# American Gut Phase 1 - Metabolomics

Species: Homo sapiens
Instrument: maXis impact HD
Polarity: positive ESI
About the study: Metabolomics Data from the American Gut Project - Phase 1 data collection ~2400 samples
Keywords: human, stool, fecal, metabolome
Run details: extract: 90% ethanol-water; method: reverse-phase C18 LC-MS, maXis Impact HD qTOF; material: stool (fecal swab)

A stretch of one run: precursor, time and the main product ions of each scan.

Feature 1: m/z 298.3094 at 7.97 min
99.0798=0.032
102.0814=0.070
116.1018=0.080
159.1693=0.047
187.1401=0.036
199.1127=0.040
200.1141=0.036
256.2631=0.339
257.2665=0.172
280.2315=0.043
280.2949=0.039
282.2748=0.030
298.3122=1.000

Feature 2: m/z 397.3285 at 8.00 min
81.0686=0.023
87.0255=0.032
109.0992=0.023
116.0756=0.028
117.0168=0.040
132.1013=0.023
133.0329=0.019
139.1484=0.051
167.0965=0.020
175.0172=0.021
177.1015=0.017
179.0739=0.019
204.0062=0.015
227.2051=0.018
246.2261=0.018
266.2825=0.403
267.2844=0.013
268.2926=0.035
281.2300=0.022
318.3084=0.019
324.2907=0.020
352.3111=0.013
365.3368=0.026
381.2717=0.018
394.1787=0.023
397.3299=1.000

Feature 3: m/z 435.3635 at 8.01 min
89.0630=0.087
97.1017=0.065
98.9839=1.000
99.1185=0.060
105.0700=0.049
116.9923=0.183
126.1333=0.079
133.0617=0.120
137.1176=0.055
150.9911=0.065
166.0909=0.063
177.1147=0.076
195.1184=0.071
200.9840=0.065
265.2630=0.057
267.1702=0.125
375.3465=0.057
391.3620=0.087
397.2927=0.095
417.3759=0.063
433.2961=0.065
433.3514=0.052

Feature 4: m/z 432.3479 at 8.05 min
89.0621=0.069
94.0421=0.049
98.9838=0.506
116.9937=0.074
119.0784=0.087
120.0816=0.829
121.0770=0.054
137.0611=0.043
137.1211=0.079
138.0508=0.100
149.0581=0.043
163.1102=0.100
166.0223=0.049
166.0513=0.844
166.0858=0.870
167.0890=0.189
229.0018=0.107
247.2445=0.059
267.1788=0.069
311.2930=1.000
312.0255=0.095
312.2744=0.069
313.2791=0.061
409.2789=0.087
415.3394=0.064
428.3184=0.072
430.3318=0.092
432.3542=0.570

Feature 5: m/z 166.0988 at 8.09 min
107.0614=0.069
123.0734=0.073
124.0857=1.000
125.0868=0.051
148.0862=0.053
166.0975=0.630

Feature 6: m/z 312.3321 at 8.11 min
77.0066=0.912
83.0771=0.617
88.0761=0.647
95.0847=0.824
121.0999=0.647
130.0732=0.529
159.1180=0.794
197.1117=0.617
222.2281=0.794
227.1806=0.677
255.1526=0.735
270.2789=0.588
297.2553=0.588
310.0077=1.000
310.2583=0.471
310.3064=0.883

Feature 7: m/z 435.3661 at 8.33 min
98.9833=1.000
150.1323=0.054
151.1126=0.057
165.1123=0.044
179.0020=0.094
188.1024=0.128
196.9971=0.069
198.0119=0.049
198.9829=0.052
205.1063=0.059
215.9824=0.040
219.0018=0.057
239.1364=0.052
260.0394=0.084
261.1712=0.040
267.1271=0.059
267.1686=0.146
268.0934=0.047
283.0810=0.084
303.1594=0.054
339.3039=0.040
361.1465=0.059
394.3059=0.059
398.1955=0.052
421.3465=0.054
433.3189=0.064
433.3465=0.067

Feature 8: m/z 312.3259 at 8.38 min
121.1040=0.086
125.0959=0.065
145.1031=0.060
151.0754=0.071
172.0898=0.074
181.1270=0.080
201.0243=0.074
225.0988=0.098
256.0890=0.060
271.2799=0.048
285.1664=0.060
309.9031=0.068
310.3159=0.071
312.3298=1.000

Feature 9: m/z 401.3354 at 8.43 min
89.0216=0.087
95.0881=0.075
113.1360=0.087
114.1311=0.059
115.0210=0.053
133.0338=0.061
157.0926=0.053
160.1838=0.092
162.1947=0.061
162.9037=0.061
177.0932=0.073
231.1137=0.053
258.0943=0.061
267.2582=0.092
268.3003=1.000
269.3038=0.053
318.0021=0.056
319.2225=0.053
322.3511=0.053
354.3216=0.064
367.3522=0.053
384.3350=0.081
397.2906=0.056
398.1845=0.056
399.2430=0.103
399.2763=0.154
399.3754=0.070
401.3296=0.425

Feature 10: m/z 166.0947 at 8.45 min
83.0436=0.084
83.0581=0.155
123.0089=0.053
124.0514=0.048
124.0889=1.000
148.0882=0.093

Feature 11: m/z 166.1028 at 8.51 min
84.0455=0.038
84.0795=0.036
96.0798=0.041
124.0863=1.000
125.0823=0.087
125.9657=0.036
148.0842=0.044
149.0681=0.043
149.8933=0.060

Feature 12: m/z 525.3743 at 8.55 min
79.0563=0.086
107.0896=0.135
131.0340=0.076
142.0288=0.185
174.0571=0.099
205.1990=0.066
227.9999=0.109
255.1573=0.063
264.1808=0.112
284.2683=0.073
284.3086=0.079
286.2048=0.129
345.2059=0.076
345.3463=0.099
383.2669=0.092
408.7577=0.083
441.8080=0.073
445.3708=0.083
447.2763=0.063
468.3854=0.165
473.4212=0.066
506.4633=0.092
510.3344=0.066
522.4268=0.053
522.5959=0.089
523.3303=0.086
523.4380=0.069
525.3740=1.000

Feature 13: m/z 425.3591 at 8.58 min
81.0693=0.020
83.0865=0.021
86.0971=0.056
95.0833=0.020
109.0979=0.032
132.1015=0.051
165.0677=0.023
171.1150=0.023
175.1094=0.021
195.1027=0.018
273.2720=0.023
276.7468=0.027
280.2719=0.027
354.2918=0.021
385.7323=0.020
401.3763=0.029
407.3197=0.020
408.3883=0.027
410.2995=0.016
423.2318=0.058
423.3100=0.025
423.3596=0.023
425.3610=1.000

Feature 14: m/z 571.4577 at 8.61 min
110.0189=0.092
117.0917=0.095
133.0855=0.060
152.0029=0.067
161.1196=0.065
175.0939=0.104
175.1291=0.095
176.1345=0.062
186.1272=0.102
199.1284=0.134
211.0538=0.095
212.0319=0.075
219.1402=0.072
237.0993=0.070
239.1583=0.077
271.2096=0.099
278.2752=0.062
285.7994=0.065
297.2588=0.085
309.2729=0.062
311.3119=0.070
403.2809=0.087
461.7803=0.062
515.1188=0.065
568.3823=0.080
569.2710=0.159
569.4220=0.080
571.4570=1.000

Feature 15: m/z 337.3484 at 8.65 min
83.0844=0.051
85.1025=0.064
97.0649=0.057
97.0977=0.041
99.0771=0.049
109.1001=0.088
123.1173=0.080
137.1329=0.045
163.1417=0.037
170.1019=0.066
171.1151=0.060
172.0628=0.033
186.1062=0.043
203.0373=0.035
208.2138=0.103
218.9085=0.035
267.2769=0.055
268.2964=0.041
293.0817=0.037
301.1212=0.043
303.3062=0.076
304.3086=0.045
319.3022=0.099
321.3098=0.105
322.3120=0.037
335.3041=0.047
337.3489=1.000

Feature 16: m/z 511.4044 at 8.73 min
142.9375=0.545
168.0393=0.477
169.0330=0.750
177.1194=0.614
211.1671=0.545
218.9419=0.500
223.2058=0.545
256.2659=0.614
269.1302=0.500
283.1726=0.591
346.2334=0.386
350.2292=0.432
369.3459=0.386
373.3599=0.386
462.0534=0.773
465.2742=0.523
508.3350=0.432
508.5814=1.000
509.3549=0.432
509.4377=0.931

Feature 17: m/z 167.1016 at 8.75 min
83.0620=0.038
124.0873=1.000
125.0361=0.058
125.0811=0.103
149.0880=0.047
150.0596=0.092
151.0110=0.074
151.0993=0.047
167.1040=0.242

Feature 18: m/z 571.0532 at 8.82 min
81.0319=0.148
99.0802=0.097
105.0740=0.064
117.0923=0.084
133.0859=0.100
141.0614=0.067
170.0904=0.067
175.1350=0.092
176.1429=0.081
178.9912=0.067
226.1696=0.075
233.1651=0.086
252.2684=0.075
267.1735=0.114
277.1520=0.109
284.3027=0.150
294.6989=0.084
317.2804=0.081
321.2384=0.070
351.0509=0.106
389.2663=0.078
428.0585=0.084
451.3743=0.064
467.4567=0.092
567.8922=0.072
568.4164=0.084
568.7758=0.089
571.0527=1.000

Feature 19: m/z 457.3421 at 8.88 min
89.0588=0.093
90.9727=0.096
120.9626=0.069
122.0742=0.065
187.0856=0.110
189.0710=0.113
217.1997=0.120
312.2435=0.120
353.2285=0.072
362.1137=0.058
390.9794=0.093
399.1548=0.082
415.1318=0.065
436.4698=0.103
437.1461=0.110
454.3173=0.062
455.3374=0.089
457.3452=1.000

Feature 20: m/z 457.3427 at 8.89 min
133.0652=0.042
137.0101=0.108
205.1028=0.032
230.1259=0.046
236.0352=0.056
289.1531=0.036
324.3235=0.052
326.1838=0.058
395.1325=0.050
408.6966=0.042
454.4541=0.050
455.3259=0.078
457.3466=1.000

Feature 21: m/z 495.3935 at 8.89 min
97.0993=0.048
98.9837=1.000
100.9920=0.042
116.9948=0.027
137.0066=0.057
179.1417=0.037
228.9449=0.057
239.0794=0.031
264.2585=0.030
265.2567=0.034
267.1700=0.201
268.1710=0.062
368.8345=0.031
435.3603=0.244
436.3630=0.150
457.3552=0.025
457.4432=0.030
476.4525=0.025
492.5145=0.034
493.2554=0.055
493.5482=0.064

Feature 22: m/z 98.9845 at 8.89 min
98.0703=0.112
98.9840=1.000

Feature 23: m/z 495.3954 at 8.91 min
89.0602=0.030
98.9839=1.000
99.9872=0.039
147.0126=0.021
247.1866=0.023
267.1712=0.186
268.1793=0.032
284.8070=0.029
435.3050=0.029
435.3589=0.141
436.3628=0.077
457.3364=0.067
475.4058=0.023
493.2209=0.023
493.4157=0.020
495.3916=0.036

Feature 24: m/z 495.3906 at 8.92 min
98.9838=1.000
99.1132=0.028
116.9935=0.035
148.9289=0.022
155.0188=0.037
166.0906=0.034
181.0540=0.025
235.1436=0.024
263.1689=0.026
267.1718=0.186
268.1791=0.058
285.1719=0.026
435.3053=0.025
435.3560=0.185
436.3771=0.067
453.3376=0.021
457.3484=0.083
481.2961=0.026
493.5440=0.041
493.8768=0.040

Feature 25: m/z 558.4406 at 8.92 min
98.9838=0.126
123.0925=0.118
123.9164=0.064
124.0502=0.081
124.0877=1.000
125.0864=0.258
126.0699=0.099
134.0995=0.066
163.1538=0.085
175.1339=0.054
186.1281=0.151
199.1351=0.072
211.1227=0.074
215.1477=0.070
220.8872=0.058
221.1434=0.058
233.1725=0.151
277.2605=0.078
357.2876=0.070
360.2468=0.068
389.2527=0.054
395.0000=0.054
435.3546=0.114
457.3404=0.056
486.4648=0.066
544.4065=0.070
544.4675=0.052
555.4264=0.064

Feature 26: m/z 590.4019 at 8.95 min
99.0801=0.130
101.0972=0.066
114.0451=0.069
115.0747=0.057
117.0914=0.051
144.0880=0.055
151.0635=0.060
162.0586=0.046
175.1254=0.055
191.1090=0.049
215.1465=0.177
244.1728=0.084
255.1341=0.044
303.7151=0.062
306.2123=0.069
309.3269=0.051
310.3064=0.095
311.3189=0.071
327.3341=0.090
389.2523=0.059
429.2745=0.091
505.3340=0.055
517.0258=0.064
536.2609=0.069
569.3680=0.048
587.3072=0.048
590.3999=1.000

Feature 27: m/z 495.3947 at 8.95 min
97.1023=0.029
98.9849=1.000
113.1342=0.021
116.9916=0.039
117.0785=0.036
163.9150=0.023
187.0315=0.028
229.0480=0.028
267.1699=0.205
268.1743=0.043
269.1285=0.027
299.3053=0.022
317.1733=0.023
377.0931=0.030
435.3575=0.156
436.3635=0.053
437.3853=0.045
456.3395=0.021
457.3412=0.152
493.2380=0.024

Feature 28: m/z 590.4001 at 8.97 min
103.0752=0.048
117.0928=0.202
130.1022=0.041
175.1360=0.078
199.1313=0.060
215.1447=0.167
244.1660=0.054
245.1651=0.040
248.1685=0.045
254.9606=0.037
268.9074=0.044
273.1823=0.044
299.1103=0.037
302.7121=0.053
305.1103=0.048
310.3089=0.235
334.2435=0.050
346.2131=0.047
366.2762=0.063
486.9659=0.048
572.5022=0.038
574.3963=0.040
588.4271=0.053
588.5711=0.073
590.3996=1.000

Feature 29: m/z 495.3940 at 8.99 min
87.0451=0.021
98.9844=1.000
116.9965=0.077
182.1038=0.026
224.2432=0.034
254.0446=0.024
264.2650=0.022
267.1734=0.267
268.1704=0.032
268.2694=0.026
270.2996=0.022
282.0245=0.025
308.2049=0.041
435.3567=0.280
436.3572=0.033
457.3321=0.118
493.2457=0.026

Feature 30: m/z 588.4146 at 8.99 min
81.0312=0.655
82.0366=0.345
102.1000=0.417
117.0920=0.774
124.0058=0.321
168.0369=0.393
175.1374=0.560
215.1421=0.964
229.1534=0.333
233.1813=0.440
244.1725=0.464
287.1938=0.393
291.2126=0.405
300.2397=0.345
307.2351=0.310
391.9789=0.643
444.3260=0.345
458.9040=0.333
545.3610=0.345
555.7737=0.512
558.0200=0.405
561.3565=0.429
569.5560=0.369
573.4810=0.464
585.4058=0.583
586.4814=0.393
586.5414=1.000
588.4225=0.667

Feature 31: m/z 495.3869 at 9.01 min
98.9838=1.000
116.9935=0.071
236.2369=0.020
267.1742=0.118
268.1781=0.021
435.3547=0.128
436.3580=0.039
437.2615=0.021
441.2078=0.020
457.3420=0.102
458.3429=0.026

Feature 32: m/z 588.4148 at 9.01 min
86.1039=0.377
112.0478=0.338
117.0878=0.585
124.0031=0.338
124.0825=0.494
137.0979=0.377
160.1122=0.455
186.1156=0.533
206.1400=0.442
213.1176=0.351
215.1476=0.702
233.1798=0.468
244.1689=0.494
248.1653=0.507
257.9432=0.338
270.1353=0.403
273.1904=0.364
299.1310=0.650
342.3184=0.455
369.2639=0.429
383.2821=0.416
457.3373=0.338
488.3321=0.468
525.3797=0.714
558.0432=0.519
559.0114=0.663
586.0491=1.000
586.4677=0.727

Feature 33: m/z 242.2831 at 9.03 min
138.0889=0.041
158.0709=0.049
164.0823=0.045
174.0993=0.041
186.8758=0.051
200.8694=0.045
201.0294=0.034
201.1476=0.030
223.9843=0.062
226.1765=0.077
240.2500=0.049
242.2806=1.000

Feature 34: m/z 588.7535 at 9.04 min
81.0309=1.000
117.0930=0.595
150.0406=0.451
150.1005=0.334
165.0709=0.252
175.0765=0.234
204.1686=0.360
215.1483=0.234
227.1445=0.297
227.8085=0.279
233.1721=0.351
247.8065=0.252
248.2969=0.324
251.0368=0.297
266.8350=0.288
302.3031=0.297
322.2072=0.342
342.2260=0.243
397.3496=0.324
475.2967=0.288
558.0244=0.315
572.4897=0.297
574.4181=0.279
582.7348=0.252
585.4761=0.883
586.0635=0.261
586.1329=0.405
586.4728=0.379

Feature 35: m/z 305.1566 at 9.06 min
91.0457=0.072
113.0567=0.120
190.0131=0.095
211.0720=0.086
303.1490=0.078
305.1554=1.000

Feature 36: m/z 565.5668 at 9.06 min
117.0918=0.180
124.0816=0.025
130.0614=0.040
130.0817=0.030
146.1133=0.025
175.1302=0.063
177.1378=0.023
204.1566=0.047
215.1428=0.029
262.2650=0.028
281.2942=0.125
282.2805=0.728
283.2812=0.081
299.3069=0.120
300.3021=0.038
305.2021=0.027
309.3275=0.100
310.3112=0.586
311.3123=0.187
327.3337=0.138
331.2049=0.023
335.1880=0.022
386.9775=0.022
401.3993=0.023
563.3751=0.051
563.4586=0.023
563.5584=0.023
565.5699=1.000

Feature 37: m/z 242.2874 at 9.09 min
97.1035=0.786
104.0445=0.857
121.1035=0.786
149.0786=0.928
173.1308=0.857
183.1297=1.000
201.1108=0.821
214.0953=0.786
228.1124=0.643

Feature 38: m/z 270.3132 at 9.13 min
113.1321=0.069
145.0731=0.085
151.1146=0.069
230.1434=0.069
231.1439=0.076
270.3155=1.000

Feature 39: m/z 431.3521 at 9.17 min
83.0874=0.042
86.0954=0.053
87.0293=0.039
95.0840=0.055
98.9845=1.000
109.0987=0.048
115.0547=0.040
116.9955=0.045
121.1011=0.040
140.0851=0.045
167.0710=0.122
177.1017=0.064
179.1824=0.045
180.0791=0.048
182.0883=0.055
183.9847=0.059
187.0817=0.050
191.1088=0.050
197.0131=0.056
205.1205=0.058
207.1047=0.061
221.1107=0.048
291.3043=0.055
371.1122=0.042
414.3074=0.067
429.2951=0.088
429.3234=0.104
431.3577=0.623

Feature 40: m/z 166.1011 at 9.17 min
83.0596=0.040
120.0898=0.041
123.0837=0.040
124.0507=0.023
124.0866=1.000
125.0702=0.117
125.1144=0.023
137.1086=0.050
148.0827=0.035

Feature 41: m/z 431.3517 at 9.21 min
98.9843=0.929
101.0686=0.042
109.0970=0.045
116.0819=0.047
149.0959=0.038
151.0764=0.142
165.0585=0.054
165.0910=0.117
167.0708=0.322
168.0924=0.045
175.0749=0.054
188.0872=0.041
189.0871=0.057
195.0833=0.039
203.1085=0.041
203.1399=0.048
207.1062=0.065
221.1180=0.062
235.1284=0.039
245.1668=0.082
267.1674=0.079
318.1896=0.042
413.3543=0.054
428.3134=0.041
429.2848=0.073
429.3217=0.045
429.3512=0.053
431.3550=1.000

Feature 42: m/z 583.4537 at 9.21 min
81.0273=0.099
83.0872=0.072
98.9872=0.074
117.0968=0.106
147.0544=0.059
175.1310=0.147
177.1153=0.070
204.8565=0.065
225.9613=0.059
230.0463=0.059
233.1743=0.077
243.1185=0.079
299.1471=0.072
312.2465=0.070
419.2387=0.083
435.3414=0.061
437.2146=0.070
546.5295=0.115
550.4709=0.059
562.5301=0.129
565.5408=0.095
578.8740=0.065
581.2817=0.063
581.4142=0.271
581.4849=0.083
581.5419=0.090
581.9172=0.181
583.4570=1.000

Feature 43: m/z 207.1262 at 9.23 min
83.0618=0.128
84.0457=0.061
124.0879=0.153
125.0668=0.061
125.1046=0.067
145.0505=0.072
148.0870=0.300
149.0726=0.072
150.0575=0.100
165.1142=1.000
166.0952=0.361
188.1163=0.053
189.1002=0.072
190.0992=0.067
190.1325=0.064
207.1240=0.781

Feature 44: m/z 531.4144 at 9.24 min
100.0772=0.076
101.0705=1.000
125.0734=0.065
151.1555=0.095
162.1001=0.072
171.0416=0.042
190.9063=0.105
215.1576=0.044
265.9366=0.048
269.1978=0.055
290.2968=0.042
380.1100=0.048
395.2034=0.057
431.3581=0.122
437.1192=0.044
464.4751=0.051
473.7539=0.076
475.3442=0.107
485.3458=0.082
487.4587=0.057
510.4857=0.086
511.4893=0.122
512.5021=0.055
528.3644=0.048
528.4436=0.065
529.3521=0.120
529.3925=0.118
529.5530=0.103

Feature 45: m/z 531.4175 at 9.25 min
101.0714=1.000
102.0698=0.081
107.0883=0.038
108.0830=0.063
137.1087=0.067
144.1036=0.069
168.0401=0.053
186.9810=0.045
238.2513=0.041
277.2641=0.038
301.9805=0.063
308.2326=0.079
309.2245=0.060
329.1642=0.039
367.1456=0.063
367.3799=0.045
401.8513=0.046
424.1513=0.038
425.0749=0.050
431.3447=0.108
470.8631=0.046
480.4948=0.050
510.4903=0.082
528.3707=0.046
528.5061=0.072
529.3582=0.106
529.4075=0.060
529.5369=0.057

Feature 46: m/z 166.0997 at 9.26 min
83.0596=0.020
84.0451=0.022
105.0712=0.020
107.0827=0.020
124.0873=0.791
124.9361=0.022
125.0703=0.068
149.0728=0.016
166.0970=1.000

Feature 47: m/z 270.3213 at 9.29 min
85.0309=0.409
85.0994=1.000
123.1149=0.477
140.1049=0.841
155.1832=0.477
169.1649=0.545
225.1094=0.477
229.1532=0.432
230.1215=0.364
231.1257=0.409
233.1178=0.591
256.2427=0.750

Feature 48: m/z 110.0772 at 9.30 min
92.0458=0.923
106.0152=1.000

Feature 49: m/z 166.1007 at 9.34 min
84.0470=0.038
95.0581=0.018
96.0574=0.020
105.0506=0.020
107.0576=0.017
124.0873=0.829
125.0690=0.099
148.0886=0.033
166.0968=1.000

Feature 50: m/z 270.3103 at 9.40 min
80.9465=0.605
85.1052=1.000
126.1359=0.605
146.0696=0.711
148.0861=0.632
225.1114=0.632

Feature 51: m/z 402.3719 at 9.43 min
128.0983=0.074
141.1260=0.050
154.1231=0.062
159.1164=0.050
161.1361=0.053
169.1607=0.074
175.1587=0.074
190.0117=0.071
207.1073=0.074
207.1734=0.099
215.1860=0.071
226.0102=0.077
234.1847=0.090
235.0636=0.062
261.2655=0.068
298.0479=0.077
359.2397=0.108
369.3607=0.102
400.1760=0.053
400.2848=0.056
402.3780=1.000
